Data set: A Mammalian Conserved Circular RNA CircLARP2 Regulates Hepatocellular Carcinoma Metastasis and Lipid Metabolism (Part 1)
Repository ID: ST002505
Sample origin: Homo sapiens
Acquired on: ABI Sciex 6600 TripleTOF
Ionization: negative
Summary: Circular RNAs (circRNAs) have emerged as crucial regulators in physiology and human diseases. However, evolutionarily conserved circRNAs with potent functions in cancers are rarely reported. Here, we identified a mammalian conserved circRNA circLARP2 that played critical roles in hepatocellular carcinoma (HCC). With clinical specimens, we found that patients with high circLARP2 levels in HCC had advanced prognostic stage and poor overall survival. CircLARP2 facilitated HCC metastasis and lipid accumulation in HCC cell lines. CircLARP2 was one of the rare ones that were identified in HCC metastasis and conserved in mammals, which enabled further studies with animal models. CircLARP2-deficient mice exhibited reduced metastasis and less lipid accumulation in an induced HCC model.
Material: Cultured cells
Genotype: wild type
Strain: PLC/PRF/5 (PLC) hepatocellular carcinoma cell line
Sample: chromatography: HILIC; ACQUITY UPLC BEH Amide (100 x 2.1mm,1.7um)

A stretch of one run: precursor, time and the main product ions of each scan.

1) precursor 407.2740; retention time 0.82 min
59.0122 5
61.9892 5
68.9936 7
78.9572 7
96.9586 2
110.9830 7
112.9859 12
119.9331 2
129.0578 100
129.0961 2
130.0558 2
132.9967 5
146.9671 5
157.1222 7
167.0114 16
192.1177 5
220.1472 52
221.1470 46
227.1953 5
236.1022 29
239.2367 10
255.2305 5

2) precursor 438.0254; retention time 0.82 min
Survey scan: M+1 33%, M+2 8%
96.9572 2
119.9408 3
129.0562 2
195.0502 2
353.0426 100
354.0466 5
375.0211 17
407.2529 2

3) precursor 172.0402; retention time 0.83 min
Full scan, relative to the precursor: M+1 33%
57.9752 6
58.0319 6
61.9869 12
102.0333 6
126.0333 6
134.8700 12
136.8616 12
144.0416 100
172.0406 6

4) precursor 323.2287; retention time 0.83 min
41.9985 40
42.0030 20
59.0155 40
80.9676 20
96.9586 20
111.0793 20
112.9814 20
119.9470 20
125.0917 20
129.0515 20
143.1072 80
152.1097 20
157.1258 100
170.1145 60
198.0662 20
198.1433 20
227.1953 20
241.0767 20
261.2253 40
297.2343 40
305.1964 40
305.2111 80

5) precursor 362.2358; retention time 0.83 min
59.0133 8
61.9881 8
79.9617 4
96.9600 4
106.9801 4
124.0034 4
151.0406 4
157.1222 4
255.2328 4
277.0252 4
281.1001 4
298.9859 4
305.1915 4
305.2136 4
323.1441 4
362.2314 100

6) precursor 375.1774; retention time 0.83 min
44.9988 15
59.0122 44
61.9892 74
63.9650 15
79.9567 15
96.9558 15
146.9654 44
159.9867 15
220.1430 44
221.1532 59
236.1000 59
243.0749 30
243.0859 15
271.0775 100
272.0801 15
279.2233 15
293.1760 30
362.2287 44

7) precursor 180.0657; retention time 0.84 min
45.9968 2
61.9870 2
63.9594 3
63.9662 2
65.0054 2
79.9567 100
88.0261 2
92.0524 3
148.0422 9

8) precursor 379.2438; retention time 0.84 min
59.0187 6
61.9914 6
96.9600 13
121.0267 3
129.0515 10
129.0563 6
139.1081 3
146.9688 3
157.1223 6
171.1351 3
199.0344 3
199.1355 3
199.1673 10
213.1815 3
221.1491 3
222.1616 3
255.2351 6
281.2486 6
283.2623 100
294.1874 6
297.2440 6
333.2908 6

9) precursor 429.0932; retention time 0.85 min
59.0155 11
61.9881 7
93.0351 11
100.9307 15
129.0531 7
154.9476 4
156.9902 7
171.1461 4
197.0057 7
221.1617 4
224.9938 4
243.1473 4
249.1102 4
255.2351 11
286.0526 4
287.0564 4
287.0754 4
298.9957 7
311.1584 4
351.0285 18
371.0589 100
401.1004 7

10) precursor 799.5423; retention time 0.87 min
84.9423 3
96.9586 7
146.9620 3
281.2463 14
282.2510 7
283.2434 3
307.2620 10
417.2468 3
725.5270 3
739.5104 3
747.5604 3
781.4877 3
799.5380 100

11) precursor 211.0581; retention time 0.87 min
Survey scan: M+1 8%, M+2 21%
59.0112 14
68.9972 28
123.0103 14
129.0595 100
129.0978 14

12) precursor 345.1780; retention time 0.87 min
61.9870 33
79.9542 33
96.9642 33
99.0060 67
129.0563 67
152.0820 67
162.1034 33
165.0579 33
208.1016 33
209.1529 100
223.1429 33
227.1996 33
235.1511 67
260.0549 33
274.1143 33
309.1441 33
309.1762 67

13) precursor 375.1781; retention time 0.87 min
44.9960 2
59.0133 7
61.9837 5
71.0098 2
79.9567 5
79.9618 2
80.9676 2
93.0365 12
94.0340 2
146.9688 5
156.9990 5
195.0444 5
221.1533 5
236.1001 12
271.0729 16
272.0871 7
273.0963 9
289.0811 7
325.0617 5
351.9427 5
353.0507 100
354.0388 5

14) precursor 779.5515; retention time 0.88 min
61.9870 23
253.2098 11
281.2463 11
375.2498 11
705.5129 11
729.5520 23
730.5049 11
730.5771 23
743.5549 11
773.4598 23
773.5380 100
773.5966 23
774.5192 23
774.5661 11
777.1062 11

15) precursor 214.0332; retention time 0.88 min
41.9949 2
45.9911 2
61.9892 100
68.9948 2
78.9173 2
79.9567 3
84.9371 2
85.0291 2
85.9867 3
129.0531 5
130.0527 2
134.0050 2
134.8570 2
159.8855 3
181.9777 2
181.9910 6
196.0012 2

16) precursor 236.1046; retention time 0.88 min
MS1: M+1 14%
42.0003 3
57.9752 3
61.9914 12
63.9628 72
68.9937 3
79.9567 35
80.9688 3
116.0534 18
122.0351 3
126.1264 6
134.8962 3
136.0476 3
148.0542 15
149.0921 3
177.0921 100
188.1093 3
190.0937 3
191.1102 3
192.1158 49
207.1339 3
217.0891 9
218.0923 6

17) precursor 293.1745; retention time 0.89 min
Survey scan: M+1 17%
71.0145 2
96.9586 3
129.0547 2
136.0885 2
148.0525 3
157.1205 1
164.0827 1
177.0940 4
190.0995 1
192.1178 15
193.1572 8
205.1246 3
218.0923 4
220.1452 56
221.1554 100
236.1044 40
249.1834 1

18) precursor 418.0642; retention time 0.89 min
59.0144 100
60.0160 7
61.9903 9
74.0045 2
96.9586 2
133.0016 3
146.9518 2
148.0542 2
157.1170 2
177.0883 2
180.0683 2
192.0476 9
192.1158 5
193.1162 2
193.1533 3
205.1145 2
218.0944 2
220.1473 35
221.1533 68
236.1066 19
293.1713 3
373.0999 3

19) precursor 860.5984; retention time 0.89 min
129.0547 100
418.2693 6
688.5413 12
716.5133 18
716.5359 6
744.5477 6

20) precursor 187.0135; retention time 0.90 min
41.9985 33
42.9997 33
57.9592 67
58.9626 33
59.0155 67
65.9982 33
84.9449 33
97.9296 33
98.0019 67
107.0514 100
112.9352 33
115.0173 67
125.0666 33
129.0595 33
159.0444 33
169.0387 33

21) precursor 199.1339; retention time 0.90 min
61.9892 50
79.9555 50
80.9157 25
81.9492 25
96.9614 25
99.9253 50
116.9254 100
155.1471 25
156.9022 50

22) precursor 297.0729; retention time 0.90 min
41.9976 8
59.0155 17
61.9870 33
78.9148 8
79.9530 8
80.9613 8
80.9714 17
81.0333 8
97.0652 8
99.0130 8
99.0787 8
112.9830 8
113.0935 8
116.9285 17
125.1059 8
129.0563 100
132.0457 17
167.0296 17
183.0141 33
213.1856 17
219.0499 17
279.2328 17

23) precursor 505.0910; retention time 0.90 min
59.0122 7
61.9859 4
125.0949 11
129.0531 15
223.0275 4
241.0681 7
279.2211 4
279.2351 4
281.2440 4
283.2505 4
297.1302 4
297.2877 4
353.0401 62
353.1959 4
354.0468 4
371.0563 4
375.0294 100
375.0648 4
376.0342 7

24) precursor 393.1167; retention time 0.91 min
59.0133 32
60.9679 8
61.9870 24
61.9914 8
64.9533 8
79.9567 16
85.0291 8
96.9559 8
99.9239 8
129.0547 16
146.9688 8
157.1153 8
165.9002 16
192.0360 8
198.0683 40
221.0865 8
241.0768 100
249.0792 8
251.1013 16
255.2284 8
311.1808 16
375.0186 32

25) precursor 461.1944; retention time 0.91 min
61.9803 20
61.9903 40
80.9158 20
99.0116 40
129.0579 80
138.0132 20
146.9671 40
192.0457 20
209.1164 20
209.1509 40
221.1575 40
236.0980 100
241.0725 20
253.9550 20
255.2307 40
258.0873 20
281.0956 20
281.2605 20
293.1689 20
371.0618 20
375.0186 20
376.0152 40

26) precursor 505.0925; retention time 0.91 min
61.9914 8
129.0643 4
146.9620 4
221.1596 4
236.0958 4
241.0768 8
281.2511 4
283.2577 4
293.1569 4
309.1714 4
353.0428 45
353.1934 4
354.0389 4
359.1839 4
375.0322 100
443.1680 4

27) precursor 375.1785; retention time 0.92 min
59.0133 6
61.9881 4
78.9148 3
78.9248 3
79.9580 6
80.9183 15
80.9663 3
93.0338 12
146.9654 3
195.0444 4
220.1432 4
221.1575 36
236.1045 24
237.1095 3
243.0794 3
271.0683 14
272.0849 6
273.0847 11
289.0812 4
293.1665 3
353.0428 100
354.0468 4

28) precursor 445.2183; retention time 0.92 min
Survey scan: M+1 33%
59.0122 5
61.9903 5
71.0134 5
78.9173 8
129.0547 40
129.0818 3
134.0392 3
151.0372 5
182.8203 3
193.1573 3
220.1411 13
221.1575 55
222.1533 5
223.0506 3
231.1690 8
236.1023 100
243.1364 5
275.1646 8
293.1689 23
371.0428 5
372.1859 8
375.0159 5

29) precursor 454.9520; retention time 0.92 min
59.0144 7
61.9881 4
78.9136 4
98.9361 4
100.9335 7
129.0579 7
146.9654 4
156.9920 4
163.9046 4
165.8966 7
177.0846 4
220.1432 4
221.1513 10
222.1512 4
236.1066 14
293.1785 10
351.0286 7
351.9480 4
353.0349 100
354.0442 18
371.0509 20
375.0349 10

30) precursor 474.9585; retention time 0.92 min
80.9132 6
156.9902 6
238.1124 6
241.0681 6
255.2396 12
281.1050 6
281.2487 12
282.2440 6
353.0376 23
353.0560 23
355.0390 18
371.0618 100
372.0612 6
373.0620 12
373.0701 6
375.0268 23
390.2533 6
455.0970 6
455.1749 6
474.9551 18

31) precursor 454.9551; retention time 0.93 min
61.9903 4
80.9183 2
93.0351 6
121.0298 2
127.1146 4
129.0515 2
134.0391 4
146.9688 2
163.8866 2
163.8973 4
205.1608 2
277.1914 2
283.2576 2
351.0128 2
351.9506 4
352.0270 2
353.0481 100
354.0282 2
354.0494 12
371.0563 6
371.0725 6
375.0240 22

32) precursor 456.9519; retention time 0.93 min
59.0144 1
61.9870 1
78.9223 3
79.9592 1
80.9145 3
83.0454 1
100.9363 10
146.9654 1
165.8893 1
165.9056 1
181.1200 1
221.1533 1
236.1066 3
255.2351 3
277.1353 1
351.0391 1
353.0454 100
354.0520 23
355.0389 5
372.0611 9
375.0267 22
376.0287 4

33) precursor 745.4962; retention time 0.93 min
253.2053 4
255.2261 20
256.2418 16
281.2534 45
282.2534 20
283.2387 4
327.2288 8
353.0454 20
355.0495 4
355.0654 12
375.0240 8
375.0430 4
436.2761 4
457.7386 4
463.2293 4
480.3198 8
481.3027 4
481.3181 4
491.2614 4
506.3052 4
743.1757 8
745.4949 100

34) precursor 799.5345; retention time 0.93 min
96.9517 4
253.2187 9
256.2328 4
281.2369 4
281.2534 17
282.2487 13
307.2570 4
327.2263 13
327.2466 4
435.2231 4
436.2673 4
476.9322 4
705.5391 9
745.4911 37
745.5602 100
746.4659 9
746.4928 13
746.5389 9
799.5381 28

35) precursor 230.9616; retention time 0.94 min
59.0144 13
77.0437 13
78.9198 76
101.9113 13
129.0579 25
149.0544 13
164.0809 13
221.1575 100

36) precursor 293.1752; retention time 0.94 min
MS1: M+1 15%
71.0145 5
96.9600 1
177.0939 2
192.1138 12
193.1572 2
205.1185 3
218.0943 3
220.1473 56
221.1533 100
236.1044 47

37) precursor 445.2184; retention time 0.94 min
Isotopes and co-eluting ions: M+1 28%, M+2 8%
78.9185 6
79.9567 2
93.0365 6
115.0791 2
129.0547 17
195.0424 4
195.0522 2
220.1494 13
221.1512 44
230.0700 2
236.1044 68
237.1051 3
245.0968 3
271.0868 3
273.0940 7
275.1739 7
289.0836 6
293.1689 13
325.0490 2
353.0454 100
354.0256 2
445.2231 7

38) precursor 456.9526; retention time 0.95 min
83.0493 2
96.9572 1
100.9279 2
100.9335 3
129.0547 2
146.9654 1
156.9902 1
163.8937 2
165.8984 2
169.0533 1
182.8203 1
220.1452 2
221.1533 3
236.1023 15
293.1833 3
353.0507 100
354.0441 5
355.0522 5
372.0367 3
372.0666 4
375.0322 18
445.2202 4

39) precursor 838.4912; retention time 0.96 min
78.9160 11
80.9107 4
80.9195 4
122.9744 4
135.9738 4
220.1431 4
221.1449 4
221.1595 4
231.1646 4
255.2328 20
281.2509 11
286.0645 4
287.0873 7
351.0390 21
351.0548 4
742.5129 18
742.5436 24
743.5280 11
744.5513 100
745.5331 11
745.5600 7
838.4850 23

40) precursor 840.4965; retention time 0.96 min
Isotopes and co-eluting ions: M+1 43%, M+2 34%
78.9210 3
80.9119 6
96.9572 3
255.2306 6
281.2509 25
480.2889 3
742.5206 6
742.5436 3
744.5513 100
745.5562 15
746.5233 6
746.5656 15
758.4683 3
764.5289 6
766.5193 12
790.5245 6
790.5363 3
837.8504 3
838.4565 3
838.5094 6
840.4962 15

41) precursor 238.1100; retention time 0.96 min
63.9628 50
65.9571 50
78.9210 100
96.9614 100
117.9258 50
179.0947 50
194.1153 100

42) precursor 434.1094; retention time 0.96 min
78.9173 91
79.9580 11
80.9195 100
116.9300 11
121.0282 11
129.0578 11
160.8446 71
241.0658 22
374.2243 11
375.0157 22
375.0266 22
376.0287 11
391.0807 11

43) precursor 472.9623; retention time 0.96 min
59.0155 14
78.9173 14
80.9132 14
115.0731 7
119.9732 7
129.0499 7
143.1072 14
163.8883 7
165.8893 7
182.8202 14
221.1386 7
221.1554 21
236.0936 14
236.1087 21
353.0480 100
354.0467 7
355.0362 7
355.0653 7
371.0535 28
375.0185 7
434.2327 7

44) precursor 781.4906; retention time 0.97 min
78.9198 11
80.9119 11
182.8278 11
221.1533 11
353.0533 33
354.0519 11
371.0589 22
372.0692 11
473.2629 22
473.2843 22
473.2966 22
685.5394 33
687.5017 33
687.5275 100
687.5828 11
688.4932 11
688.5226 22
688.5485 11
731.5306 22
731.5800 11
781.4993 11

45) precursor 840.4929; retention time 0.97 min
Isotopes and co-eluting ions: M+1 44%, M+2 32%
61.9859 4
80.9170 9
255.2350 4
281.2392 13
281.2509 4
685.5173 4
687.5054 9
687.5607 17
688.5411 4
744.5436 100
744.6088 9
745.5715 17
746.5310 4
746.5617 13
766.5193 17
766.5388 9
781.4443 4
840.4921 17

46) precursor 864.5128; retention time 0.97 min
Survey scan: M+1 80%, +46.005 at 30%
78.9210 19
80.9145 10
281.2533 29
327.2287 10
744.4938 10
744.5321 29
744.5781 29
745.5370 10
766.4960 10
766.5193 10
766.5388 10
768.5319 10
770.5823 100
771.5734 10
790.5521 29
791.5441 10
840.5002 38
840.5450 10
864.5249 48

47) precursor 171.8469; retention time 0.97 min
80.9157 100
97.9309 33
142.0468 33
144.0483 67
171.8452 33

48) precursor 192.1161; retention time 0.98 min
41.9985 50
59.0133 50
71.9936 50
74.0020 100
80.9157 100
148.0541 50
177.0882 50
177.1013 50

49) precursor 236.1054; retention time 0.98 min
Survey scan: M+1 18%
63.9628 12
79.9592 7
80.9637 1
116.0503 4
134.0342 1
147.0403 1
148.0524 16
149.0526 1
149.0646 3
149.0972 4
162.0657 3
176.0762 1
177.0901 100
179.0627 1
190.0974 4
191.1062 3
192.1176 41
193.1239 1
201.0914 3
217.0889 4
218.0984 12
236.1064 6

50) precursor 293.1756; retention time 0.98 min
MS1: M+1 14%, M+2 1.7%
71.0121 3
177.0920 3
192.1176 6
205.1224 2
218.0921 2
220.1451 51
221.1532 100
236.1021 33

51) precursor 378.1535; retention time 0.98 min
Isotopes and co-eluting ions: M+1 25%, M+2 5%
59.0100 2
61.9891 6
78.9172 3
78.9247 2
79.9579 6
80.9637 2
93.0351 8
129.0514 2
156.9954 5
195.0403 6
220.1471 5
221.1490 12
236.1021 9
245.0945 3
271.0750 3
272.0754 3
273.0961 17
275.1643 5
289.0810 5
305.1128 3
351.9477 3
353.0478 100

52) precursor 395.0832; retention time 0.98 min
59.0241 6
61.9869 6
71.0121 11
78.9197 28
80.9170 6
116.9284 6
172.9171 6
192.1254 6
220.1492 6
221.1532 22
221.1636 6
236.1064 28
275.1597 6
322.0361 6
353.0452 100
353.0716 6
377.0701 6

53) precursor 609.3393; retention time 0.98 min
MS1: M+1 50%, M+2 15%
78.9122 11
220.1451 22
221.1594 33
236.1000 33
243.1296 11
293.1711 22
315.1566 11
353.0425 11
395.0811 11
591.2993 11
609.3459 100

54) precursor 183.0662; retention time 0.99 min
78.9197 100
80.9182 79
95.0189 6
109.0141 3
111.0466 6
123.8986 3
139.0666 3
139.0798 12
139.0898 6

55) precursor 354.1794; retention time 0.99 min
79.9579 78
80.9663 26
81.9516 6
81.9618 6
82.9660 6
93.0351 100
94.0393 52
156.9901 6
157.0007 9
182.0648 9
195.0501 16
196.0444 43
197.0569 9
198.0661 9
221.1594 15
222.1594 9
262.0958 9
272.0823 16
273.0775 17
274.0932 48
290.0900 42
312.0338 9

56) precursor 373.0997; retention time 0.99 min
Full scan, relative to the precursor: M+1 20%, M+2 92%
59.0133 6
78.9185 100
79.9579 2
93.0378 3
129.0594 2
156.9936 2
158.9912 4
236.1064 2
272.0823 2
274.0909 3
279.0119 2
290.0924 2
354.0518 15
355.0466 4

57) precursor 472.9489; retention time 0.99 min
59.0176 8
78.9197 8
80.9170 8
96.9544 4
115.0398 4
115.0745 12
116.9208 4
116.9314 4
163.8882 8
165.8983 12
182.8259 12
184.8224 8
221.1469 8
236.1000 15
236.1107 8
293.1735 8
353.0452 100
354.0544 12
355.0387 8
371.0614 66
372.0609 12
390.9889 8

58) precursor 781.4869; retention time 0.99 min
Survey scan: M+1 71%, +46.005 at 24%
236.0978 8
353.0214 8
353.0373 17
371.0614 8
455.9453 8
455.9633 17
685.5133 8
687.5419 100
688.5555 8
731.5112 8
731.5721 8

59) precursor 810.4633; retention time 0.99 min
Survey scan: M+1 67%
78.9185 14
182.8239 7
253.2096 7
281.2414 7
685.5133 7
687.5014 14
687.5493 34
714.2579 7
714.5095 14
714.5809 7
716.5279 100
716.5655 14
717.4760 7
723.4804 7
730.5539 7
782.5442 7
810.4650 27

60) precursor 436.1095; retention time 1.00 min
59.0144 4
61.9859 4
78.9173 20
78.9285 4
80.9183 100
119.9393 4
129.0547 12
130.0575 4
146.9620 4
162.8467 26
184.8206 4
192.0379 4
198.0683 47
241.0724 12
241.0812 4
351.0207 8
352.0244 4
375.0213 8
376.0151 4
376.0342 12

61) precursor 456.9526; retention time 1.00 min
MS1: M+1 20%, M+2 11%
78.9198 2
80.9170 2
100.9335 3
165.8911 2
236.1066 3
353.0480 100
354.0547 9
355.0495 8
356.0484 2
375.0294 16
376.0233 2

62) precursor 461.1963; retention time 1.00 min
59.0144 10
71.0157 5
78.9198 24
80.9195 24
129.0547 24
136.8864 5
149.0612 5
158.8443 5
160.8357 10
162.0980 5
163.8955 5
182.8184 5
220.1473 10
221.1491 24
221.1617 19
236.1001 44
293.1689 10
309.1713 14
353.0454 100
354.0547 10
355.0363 14
375.0294 10

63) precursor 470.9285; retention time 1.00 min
61.9881 3
78.9198 5
80.9145 5
96.9572 3
116.9254 3
129.0547 5
146.9603 3
155.0123 3
163.8937 10
165.8875 3
180.8270 5
182.8241 8
220.1473 3
221.1575 10
236.1023 8
241.0681 3
351.0312 5
353.0507 100
354.0520 10
369.0560 5
375.0213 5
391.0031 8
